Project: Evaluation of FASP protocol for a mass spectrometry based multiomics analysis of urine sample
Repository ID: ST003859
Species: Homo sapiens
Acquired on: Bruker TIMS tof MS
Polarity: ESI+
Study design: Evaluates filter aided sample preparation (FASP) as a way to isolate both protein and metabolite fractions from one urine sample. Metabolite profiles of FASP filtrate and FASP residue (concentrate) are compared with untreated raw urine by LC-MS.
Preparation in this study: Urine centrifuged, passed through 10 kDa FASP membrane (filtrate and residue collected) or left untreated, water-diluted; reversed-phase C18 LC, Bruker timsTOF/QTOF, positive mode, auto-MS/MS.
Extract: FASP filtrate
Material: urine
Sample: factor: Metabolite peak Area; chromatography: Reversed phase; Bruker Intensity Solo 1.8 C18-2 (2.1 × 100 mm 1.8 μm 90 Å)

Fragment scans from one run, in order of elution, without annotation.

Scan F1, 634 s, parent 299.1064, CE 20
299.111:60 258.088:59 241.191:83 237.183:34 169.099:43 165.066:54 154.995:57 131.086:88 131.052:34 130.049:39 123.117:40 95.048:100 86.094:54 83.058:45 57.032:44 56.048:80 55.053:52 43.017:66

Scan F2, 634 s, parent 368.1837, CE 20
368.184:75 349.197:78 281.150:72 280.986:72 263.142:83 214.119:77 199.020:100 196.107:86 149.130:83 137.005:72 135.113:100 121.012:100 85.025:83 69.073:71 60.079:83 57.070:71 44.049:83 41.026:74

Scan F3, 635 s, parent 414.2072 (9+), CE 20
416.200:6 291.231:5 275.053:7 271.147:5 265.189:5 239.196:7 239.181:20 239.158:5 238.177:100 220.140:6 219.134:12 216.143:4 169.097:5 140.069:11 123.068:15 110.973:5 69.069:5 53.038:6

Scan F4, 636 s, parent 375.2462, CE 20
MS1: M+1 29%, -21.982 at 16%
375.245:100 356.264:11 245.150:12 236.233:16 217.091:11 217.077:11 214.154:11 186.039:18 165.088:32 159.024:18 151.868:8 150.097:13 149.093:13 147.097:17 135.078:12 113.028:11 61.989:21 43.016:18

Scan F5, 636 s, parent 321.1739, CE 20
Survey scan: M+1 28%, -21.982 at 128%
321.172:100 269.150:18 265.140:28 244.783:7 239.027:20 225.036:7 224.990:9 221.116:21 205.073:23 203.060:30 195.097:28 174.168:7 154.016:30 137.094:16 107.074:29 67.053:42 60.979:7 55.015:49

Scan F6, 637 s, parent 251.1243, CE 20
222.183:15 210.117:10 209.116:100 191.103:11 177.126:13 153.825:10 135.042:19 121.026:13 120.054:16 69.070:17 68.046:31 65.038:35 57.067:7 55.017:19 51.023:17 43.054:25 43.017:20 41.038:7

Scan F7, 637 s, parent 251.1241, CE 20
251.126:6 214.041:6 210.118:18 209.114:100 205.154:6 172.564:6 153.053:24 135.042:8 124.081:7 95.085:7 65.038:6 59.049:8 57.070:8 55.054:7 53.000:9 51.026:8 43.020:8 41.038:26

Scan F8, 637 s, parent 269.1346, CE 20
242.244:5 223.148:6 211.119:9 210.118:17 209.115:100 205.121:5 199.147:8 190.983:5 190.055:7 153.052:10 141.064:13 135.043:7 91.052:15 57.072:8 55.053:10 55.017:8 53.039:5 41.038:20

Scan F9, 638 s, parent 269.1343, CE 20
243.099:12 223.128:9 209.115:100 197.133:9 189.122:9 163.109:14 137.132:16 135.040:13 126.050:10 123.042:9 117.068:13 115.052:12 93.068:13 81.068:13 73.064:11 56.048:10 55.055:10 41.038:18

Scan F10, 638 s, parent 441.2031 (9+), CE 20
478.323:15 372.735:19 330.193:13 267.191:12 265.175:47 265.140:15 247.202:12 221.151:12 163.107:13 155.067:12 133.100:21 133.083:16 121.064:16 69.070:19 60.044:19 57.070:15 45.033:100 43.054:16

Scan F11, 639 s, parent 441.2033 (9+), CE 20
441.203:24 405.144:13 291.222:10 265.171:28 259.196:10 247.163:25 246.189:13 222.123:12 214.080:16 209.114:11 191.105:12 163.109:14 149.091:12 82.071:17 57.201:13 57.070:15 45.033:100 44.060:14

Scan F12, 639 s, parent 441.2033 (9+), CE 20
441.203:37 351.226:14 317.147:14 267.191:22 267.151:25 265.175:57 247.162:23 217.026:16 150.127:18 123.042:15 107.046:14 89.059:18 81.066:18 71.085:17 57.077:16 55.053:17 45.034:100 41.038:14
